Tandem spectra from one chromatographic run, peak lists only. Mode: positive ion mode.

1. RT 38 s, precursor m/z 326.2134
Large (over 15%): 213.120, 214.126
Small (up to 15%): 70.063, 84.046, 86.098, 98.061, 116.070, 136.071, 169.996, 172.065, 240.051, 244.123, 255.103, 256.071

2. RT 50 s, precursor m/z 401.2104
Large (over 15%): 70.066, 72.082, 155.078, 302.134, 303.144
Small (up to 15%): 111.077, 169.130, 180.106, 189.086, 197.137, 203.098, 227.105, 236.077, 250.088

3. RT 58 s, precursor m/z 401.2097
Large (over 15%): 70.069, 155.088, 205.083, 302.133, 303.130
Small (up to 15%): 99.061, 102.055, 127.094, 148.053, 169.136, 209.107, 226.079, 268.124, 284.138

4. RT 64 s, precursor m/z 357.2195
Large (over 15%): 70.062, 130.052, 244.131
Small (up to 15%): 84.046, 86.100, 147.078, 185.163, 187.137, 199.103, 214.108, 227.102, 229.156, 245.127, 276.168

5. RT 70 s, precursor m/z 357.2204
Large (over 15%): 70.065, 147.078, 148.080, 183.153, 227.107, 244.128
Small (up to 15%): 85.048, 86.098, 98.061, 101.075, 182.036, 211.152, 226.021, 245.136

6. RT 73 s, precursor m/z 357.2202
Large (over 15%): 86.098, 130.049, 147.078, 244.128
Small (up to 15%): 70.064, 84.046, 96.083, 116.077, 117.074, 197.120, 226.120, 227.111, 245.132, 247.134

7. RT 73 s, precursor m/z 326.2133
Large (over 15%): 213.123, 214.124
Small (up to 15%): 69.966, 70.069, 116.073, 123.116, 150.057, 156.090, 168.082, 195.085, 209.092, 211.143, 244.157

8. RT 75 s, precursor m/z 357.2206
Large (over 15%): 147.075, 244.130
Small (up to 15%): 70.067, 86.098, 126.054, 130.050, 148.070, 183.148, 211.121, 227.098, 245.129, 246.127, 322.885, 327.160

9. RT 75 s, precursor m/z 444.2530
Large (over 15%): 140.072, 168.071, 185.089, 215.141, 230.113
Small (up to 15%): 86.104, 123.060, 151.090, 157.101, 163.209, 171.120, 213.089, 217.118, 266.145

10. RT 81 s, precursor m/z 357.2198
Large (over 15%): 86.096, 147.077, 244.130
Small (up to 15%): 70.069, 71.074, 102.000, 148.080, 167.091, 195.085, 224.070, 226.124, 228.105, 231.904, 245.135

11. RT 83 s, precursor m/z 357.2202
Large (over 15%): 130.051, 147.074, 227.096, 244.130
Small (up to 15%): 70.066, 86.097, 98.057, 115.094, 116.070, 168.090, 178.077, 211.134, 245.132, 355.283

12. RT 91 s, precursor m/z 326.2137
Large (over 15%): 70.066, 116.072, 213.124
Small (up to 15%): 68.055, 71.072, 136.071, 146.024, 185.085, 190.034, 196.110, 209.101, 214.127, 322.129, 323.125

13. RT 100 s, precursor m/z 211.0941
Large (over 15%): 110.072, 168.068, 169.074, 183.090, 196.064
Small (up to 15%): 93.046, 133.062, 138.146, 146.055, 154.066, 155.152, 182.088, 184.089, 205.019

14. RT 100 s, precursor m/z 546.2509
Large (over 15%): 148.060, 157.096, 185.091, 187.110, 215.139, 235.092, 332.142, 333.146
Small (up to 15%): 70.068, 195.067, 229.117, 230.119, 261.142, 314.134

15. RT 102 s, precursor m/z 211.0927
Large (over 15%): 168.068, 169.073, 183.091, 196.064, 197.071
Small (up to 15%): 89.038, 110.065, 111.077, 112.033, 117.054, 120.080, 141.061, 162.030, 170.079

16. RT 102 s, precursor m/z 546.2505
Large (over 15%): 157.097, 185.094, 187.111, 215.137, 230.114, 235.094, 245.074, 332.143
Small (up to 15%): 142.085, 148.065, 195.076, 199.106, 314.132, 333.159

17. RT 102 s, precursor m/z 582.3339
Large (over 15%): 102.052, 129.105, 130.108, 215.141, 240.134, 343.246, 351.171, 398.311, 465.262
Small (up to 15%): 84.081, 169.139, 195.118, 325.221, 384.178

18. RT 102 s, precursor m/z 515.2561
Large (over 15%): 186.124, 205.081, 214.124, 302.135, 303.142
Small (up to 15%): 72.082, 74.060, 127.089, 141.091, 155.084, 213.120, 215.114, 230.102, 356.160

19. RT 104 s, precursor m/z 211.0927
Large (over 15%): 168.068, 183.090, 196.063
Small (up to 15%): 91.058, 167.064, 169.073, 182.080, 184.092, 192.071, 194.969, 197.066

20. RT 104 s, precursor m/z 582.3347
Large (over 15%): 129.103, 130.106, 215.137, 240.135, 343.230, 351.173, 368.198
Small (up to 15%): 84.084, 212.102, 223.076, 239.148, 332.140, 465.240, 466.241

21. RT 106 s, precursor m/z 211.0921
Large (over 15%): 168.069, 169.074, 183.093, 196.061
Small (up to 15%): 181.079, 182.081, 184.098, 197.068

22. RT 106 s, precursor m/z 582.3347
Large (over 15%): 129.103, 195.077, 215.139, 240.133, 343.230, 351.165, 368.189
Small (up to 15%): 70.067, 84.084, 222.123, 226.151, 242.175, 465.231, 466.229

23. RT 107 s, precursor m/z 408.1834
Large (over 15%): 119.048, 213.128, 245.115, 246.120
Small (up to 15%): 70.074, 116.075, 128.109, 135.047, 136.074, 169.133, 176.117, 233.129, 247.119, 305.119

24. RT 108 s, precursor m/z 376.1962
Large (over 15%): 98.061, 153.106, 181.101, 229.154, 239.136, 240.133, 294.178, 312.192, 313.193
Small (up to 15%): 70.065, 125.075, 217.102, 230.160, 291.164

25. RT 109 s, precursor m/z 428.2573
Large (over 15%): 86.098, 147.074, 157.132, 244.127
Small (up to 15%): 70.067, 71.074, 133.054, 164.032, 203.113, 215.125, 217.117, 227.104, 245.123, 314.178

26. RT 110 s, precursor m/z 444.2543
Large (over 15%): 147.077, 173.129, 227.100, 230.117, 244.128
Small (up to 15%): 70.068, 130.053, 169.134, 174.133, 185.092, 185.166, 213.097, 245.136

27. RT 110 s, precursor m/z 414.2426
Large (over 15%): 147.077, 213.125, 244.131
Small (up to 15%): 70.066, 130.053, 143.115, 171.126, 214.129, 227.097, 245.133

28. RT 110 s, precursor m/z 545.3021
Large (over 15%): 195.076, 215.140, 230.115, 316.188, 331.158
Small (up to 15%): 119.081, 169.060, 171.114, 199.113, 216.135, 231.115, 244.131, 287.134, 314.135

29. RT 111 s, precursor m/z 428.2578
Large (over 15%): 147.077, 244.130
Small (up to 15%): 86.096, 101.075, 130.046, 157.136, 184.150, 195.070, 211.149, 215.142, 217.122, 227.102, 245.133, 314.174

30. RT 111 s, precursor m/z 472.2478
Large (over 15%): 180.113, 181.096, 183.113, 208.108, 209.093, 227.101, 229.120, 244.135, 338.138, 454.226
Small (up to 15%): 199.107, 337.146, 355.157, 455.224

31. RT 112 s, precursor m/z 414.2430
Large (over 15%): 130.052, 147.077, 213.120, 227.104, 244.130
Small (up to 15%): 70.067, 86.100, 143.119, 148.080, 214.128, 245.133

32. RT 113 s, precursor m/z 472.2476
Large (over 15%): 83.061, 84.046, 102.058, 180.110, 181.098, 183.113, 208.108, 209.096, 229.117, 230.116, 261.124, 337.150, 355.155, 454.227

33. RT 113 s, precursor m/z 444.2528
Large (over 15%): 86.095, 169.132, 173.128, 201.122, 212.106, 213.095, 215.137, 227.101, 230.116, 231.097, 244.131
Small (up to 15%): 185.088, 288.127, 313.109

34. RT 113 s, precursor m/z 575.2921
Large (over 15%): 70.067, 120.084, 187.111, 216.097, 217.132, 226.119, 244.131, 245.129, 246.128, 313.152, 331.166, 332.163, 428.213, 429.217

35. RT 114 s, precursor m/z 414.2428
Large (over 15%): 143.120, 147.078, 213.123, 214.126, 244.131
Small (up to 15%): 70.068, 86.098, 116.074, 130.051, 171.127, 227.106, 245.135

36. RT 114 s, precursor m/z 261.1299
Large (over 15%): 98.060, 107.051, 136.077, 154.072, 155.082
Small (up to 15%): 70.068, 108.055, 114.073, 119.043, 122.058, 159.091, 164.073, 188.078, 261.130

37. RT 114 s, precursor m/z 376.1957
Large (over 15%): 136.077, 153.103, 155.082, 183.075, 229.156, 233.130, 234.127, 239.136, 279.128, 294.182, 312.190, 313.190
Small (up to 15%): 220.147, 261.132

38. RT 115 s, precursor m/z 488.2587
Large (over 15%): 120.082, 130.050, 147.078, 182.045, 217.135, 229.157, 244.132, 245.128, 341.185, 342.183
Small (up to 15%): 98.061, 121.088, 181.098, 227.109

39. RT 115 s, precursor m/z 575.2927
Large (over 15%): 120.083, 213.113, 217.134, 226.120, 244.136, 245.130, 331.164, 428.214, 429.209
Small (up to 15%): 216.105, 218.133, 261.125, 314.141, 332.152

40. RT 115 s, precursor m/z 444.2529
Large (over 15%): 147.078, 173.128, 231.098, 244.130, 245.129
Small (up to 15%): 86.096, 130.050, 154.090, 195.076, 199.097, 215.145, 227.105, 230.107, 261.122

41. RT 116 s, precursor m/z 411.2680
Large (over 15%): 213.125
Small (up to 15%): 70.068, 116.070, 171.150, 214.127

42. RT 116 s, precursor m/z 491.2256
Large (over 15%): 182.048, 217.134, 229.156, 244.129, 245.130, 341.183
Small (up to 15%): 120.083, 147.078, 171.078, 183.053, 218.137, 263.068, 342.186, 427.212

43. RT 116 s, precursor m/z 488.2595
Large (over 15%): 147.077, 171.078, 182.047, 217.130, 229.155, 230.154, 244.129, 245.129, 341.181, 342.183
Small (up to 15%): 120.082, 195.108, 258.108, 263.073

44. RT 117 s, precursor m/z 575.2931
Large (over 15%): 120.083, 217.135, 226.118, 245.129, 331.161, 428.215
Small (up to 15%): 115.090, 195.116, 201.130, 234.113, 268.090, 295.178, 314.141, 429.207

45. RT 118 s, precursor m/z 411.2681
Large (over 15%): 116.072, 213.125
Small (up to 15%): 70.067, 171.149, 214.128, 215.124

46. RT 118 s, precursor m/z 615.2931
Large (over 15%): 247.113, 369.176
Small (up to 15%): 129.102, 150.061, 181.097, 195.113, 209.093, 222.125, 240.133, 248.116, 249.110, 351.165, 358.142

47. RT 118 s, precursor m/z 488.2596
Large (over 15%): 70.069, 120.084, 147.079, 217.129, 227.100, 229.153, 244.129, 245.130, 341.180
Small (up to 15%): 86.098, 129.063, 136.075, 218.135, 246.126

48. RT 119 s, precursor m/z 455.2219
Large (over 15%): 70.068, 195.078, 215.139
Small (up to 15%): 84.048, 103.065, 169.139, 211.141, 213.087, 214.090, 216.137, 244.140, 245.115, 355.153, 389.444

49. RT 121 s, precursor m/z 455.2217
Large (over 15%): 215.140, 216.147
Small (up to 15%): 70.067, 84.044, 102.058, 167.081, 169.137, 181.101, 195.074, 211.146, 213.089, 241.083, 245.114, 292.127

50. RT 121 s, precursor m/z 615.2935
Large (over 15%): 129.105, 195.085, 229.157, 240.129, 247.111, 369.174
Small (up to 15%): 150.061, 181.100, 241.088, 249.112, 258.107, 339.207, 351.162, 386.164

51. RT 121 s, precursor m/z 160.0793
Large (over 15%): 160.076
Small (up to 15%): 77.041, 89.044, 91.064, 105.042, 115.056, 117.059, 129.042, 130.069, 132.086, 140.048, 142.062, 144.036

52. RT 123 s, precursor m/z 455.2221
Large (over 15%): 70.067, 215.140, 216.141
Small (up to 15%): 120.087, 167.084, 169.133, 185.163, 195.079, 211.138, 213.089, 227.104, 241.085, 245.116, 292.133

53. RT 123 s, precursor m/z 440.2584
Large (over 15%): 167.081, 183.148, 184.108, 196.061, 211.144, 212.104, 213.102, 229.154, 230.117, 327.171
Small (up to 15%): 169.132, 195.075, 325.189, 326.209

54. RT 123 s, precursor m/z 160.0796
Large (over 15%): 160.076
Small (up to 15%): 89.041, 90.045, 95.050, 105.045, 116.056, 117.055, 118.063, 130.060, 131.089, 132.042, 142.070, 144.044, 145.056

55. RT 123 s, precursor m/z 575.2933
Large (over 15%): 120.084, 217.132, 226.119, 230.117, 243.133, 245.129, 331.163, 428.217
Small (up to 15%): 195.121, 215.146, 231.119, 234.113, 313.151, 429.214

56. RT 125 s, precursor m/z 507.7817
Large (over 15%): 110.073, 155.092, 191.084, 217.120, 237.114, 249.100, 266.128, 314.170, 328.186, 345.166, 363.181, 473.226, 474.209, 491.232

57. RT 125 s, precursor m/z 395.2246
Large (over 15%): 70.069, 110.074, 120.083, 155.096, 217.119, 245.111, 248.117, 249.100, 266.127, 267.127, 328.146, 339.200
Small (up to 15%): 222.110, 345.166

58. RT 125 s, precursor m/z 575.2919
Large (over 15%): 70.068, 120.083, 215.138, 217.135, 218.133, 226.119, 230.119, 231.109, 243.135, 245.128, 331.164, 428.214, 429.223
Small (up to 15%): 410.206

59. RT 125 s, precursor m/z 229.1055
Large (over 15%): 125.073, 181.097
Small (up to 15%): 70.068, 82.066, 86.098, 116.077, 126.069, 139.049, 153.104, 155.081, 158.098, 182.097, 201.042, 227.083

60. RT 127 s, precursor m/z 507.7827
Large (over 15%): 110.073, 155.095, 208.110, 217.120, 218.121, 237.119, 246.120, 266.126, 314.173, 345.166, 346.151, 363.176, 474.212
Small (up to 15%): 446.215

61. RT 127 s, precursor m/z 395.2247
Large (over 15%): 110.075, 155.093, 176.081, 207.108, 217.123, 235.120, 244.133, 249.097, 266.127, 314.171, 339.216, 364.182
Small (up to 15%): 199.108, 248.113

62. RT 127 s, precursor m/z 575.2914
Large (over 15%): 120.085, 217.128, 218.136, 234.114, 244.129, 245.132, 314.138, 331.159, 428.215, 429.220
Small (up to 15%): 198.128, 226.119, 230.120, 341.184

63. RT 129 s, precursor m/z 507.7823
Large (over 15%): 208.109, 217.120, 235.117, 237.119, 266.127, 314.171, 328.183, 345.165, 346.156, 363.177, 473.218, 474.211, 491.239
Small (up to 15%): 223.119

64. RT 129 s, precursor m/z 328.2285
Large (over 15%): 70.068, 183.147, 215.140, 229.155
Small (up to 15%): 86.096, 167.150, 180.116, 181.095, 208.110, 213.124, 216.135, 230.155, 276.176, 322.176

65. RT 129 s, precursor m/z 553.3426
Large (over 15%): 147.076, 183.150, 211.144, 244.131
Small (up to 15%): 130.050, 169.135, 184.109, 212.110, 229.156, 245.134, 310.211, 327.165, 343.195, 407.265

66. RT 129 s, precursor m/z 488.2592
Large (over 15%): 120.082, 147.075, 197.127, 217.132, 243.134, 244.131, 245.125, 341.184, 342.180
Small (up to 15%): 190.096, 211.078, 211.148, 246.127, 331.155

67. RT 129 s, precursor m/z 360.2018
Large (over 15%): 181.097, 229.155, 263.138
Small (up to 15%): 70.069, 72.077, 84.078, 110.099, 129.107, 148.811, 155.124, 157.143, 180.115, 230.152, 312.191

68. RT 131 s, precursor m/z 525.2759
Large (over 15%): 147.079, 244.128
Small (up to 15%): 217.115, 227.103, 245.131

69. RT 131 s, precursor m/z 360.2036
Large (over 15%): 181.100, 229.152, 247.124
Small (up to 15%): 71.063, 84.087, 106.063, 120.087, 121.066, 129.099, 156.082, 180.115, 230.156, 231.099, 263.127

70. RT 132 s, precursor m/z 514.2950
Large (over 15%): 127.086, 155.081, 159.077, 197.127, 243.135, 256.129, 284.123, 300.161, 302.134, 318.165, 383.189, 415.218
Small (up to 15%): 187.067, 229.149

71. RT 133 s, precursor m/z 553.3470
Large (over 15%): 211.145, 244.131
Small (up to 15%): 147.078, 183.151, 227.103, 245.133, 310.212

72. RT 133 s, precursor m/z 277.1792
Large (over 15%): 70.068, 84.044, 86.100, 130.053, 147.077, 153.139, 165.142, 169.134, 183.151, 184.150, 194.122, 211.145, 227.102, 244.130

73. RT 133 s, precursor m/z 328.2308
Large (over 15%): 215.141
Small (up to 15%): 70.067, 86.098, 169.134, 190.030, 197.132, 216.141, 229.158

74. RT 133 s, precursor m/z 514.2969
Large (over 15%): 155.084, 169.133, 197.129, 243.137, 256.129, 284.123, 285.128, 415.217, 416.220
Small (up to 15%): 187.071, 261.143, 302.134, 383.191, 397.204

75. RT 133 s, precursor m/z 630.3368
Large (over 15%): 244.130, 245.131, 391.194
Small (up to 15%): 129.106, 147.079, 183.149, 227.110, 369.193, 387.199

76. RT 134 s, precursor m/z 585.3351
Large (over 15%): 183.145, 198.126, 211.147, 213.084, 226.119, 227.120, 229.115, 230.115, 339.196, 355.158, 356.160, 357.176, 468.246, 472.240

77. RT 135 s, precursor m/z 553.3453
Large (over 15%): 211.145, 244.131
Small (up to 15%): 147.077, 183.151, 227.103, 245.132, 310.214

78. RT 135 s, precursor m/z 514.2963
Large (over 15%): 155.083, 169.134, 187.071, 197.130, 243.136, 256.128, 284.125, 415.219
Small (up to 15%): 244.136, 302.133, 318.163, 355.199, 383.198, 416.220

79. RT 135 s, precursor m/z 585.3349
Large (over 15%): 183.150, 199.111, 213.095, 226.120, 227.111, 241.084, 339.207, 355.161, 375.188, 455.219, 468.253, 472.237
Small (up to 15%): 157.057, 258.110

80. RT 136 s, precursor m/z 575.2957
Large (over 15%): 120.081, 217.132, 226.118, 234.109, 245.128, 331.162, 428.211, 429.215
Small (up to 15%): 198.122, 218.138, 244.134, 246.132, 314.139, 575.287

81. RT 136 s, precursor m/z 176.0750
Large (over 15%): 130.068, 158.060, 159.069, 160.072, 176.072
Small (up to 15%): 91.052, 103.052, 120.046

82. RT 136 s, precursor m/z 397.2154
Large (over 15%): 183.149, 229.158
Small (up to 15%): 70.065, 83.050, 110.072, 120.080, 141.068, 143.116, 155.088, 169.062, 183.082, 213.121, 266.113, 267.126

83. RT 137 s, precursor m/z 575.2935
Large (over 15%): 120.083, 217.133, 226.119, 245.130, 331.161, 428.211, 429.216
Small (up to 15%): 198.127, 216.097, 218.137, 234.107, 246.133, 341.176, 342.180

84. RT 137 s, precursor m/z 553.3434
Large (over 15%): 183.152, 211.144, 212.110, 229.153, 244.130, 245.120, 309.145, 325.190, 440.246
Small (up to 15%): 86.094, 213.114, 227.106, 230.146, 343.200

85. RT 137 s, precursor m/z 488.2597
Large (over 15%): 70.068, 120.082, 147.078, 217.133, 244.130, 245.123, 341.181, 342.180
Small (up to 15%): 86.098, 136.076, 199.116, 211.137, 227.111, 233.129

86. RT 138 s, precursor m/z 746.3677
Large (over 15%): 147.115, 217.136, 226.160, 244.166, 259.076, 439.204, 475.209, 488.293, 682.360
Small (up to 15%): 70.064, 229.120, 324.157, 360.202, 683.350

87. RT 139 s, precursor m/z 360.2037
Large (over 15%): 229.156
Small (up to 15%): 70.068, 104.054, 183.150, 230.159

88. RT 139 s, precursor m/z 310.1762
Large (over 15%): 70.069, 84.080, 120.086, 147.118, 217.134, 244.168, 245.130, 300.179
Small (up to 15%): 98.061, 104.051, 125.073, 129.107, 130.089, 227.145

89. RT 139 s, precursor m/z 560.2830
Large (over 15%): 169.098, 245.115
Small (up to 15%): 70.067, 120.082, 141.105, 217.134, 246.117, 316.167, 392.183

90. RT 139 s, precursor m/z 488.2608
Large (over 15%): 70.066, 120.082, 147.078, 217.133, 227.105, 244.131, 245.129, 341.183
Small (up to 15%): 211.141, 226.116, 233.134, 246.126, 279.136, 342.181

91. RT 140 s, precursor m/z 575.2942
Large (over 15%): 120.081, 211.140, 216.103, 217.130, 218.138, 226.117, 234.107, 244.137, 245.131, 323.173, 331.159, 332.164, 428.214, 470.230

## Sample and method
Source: Pseudomonas aeruginosa
MS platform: microTOF LC
This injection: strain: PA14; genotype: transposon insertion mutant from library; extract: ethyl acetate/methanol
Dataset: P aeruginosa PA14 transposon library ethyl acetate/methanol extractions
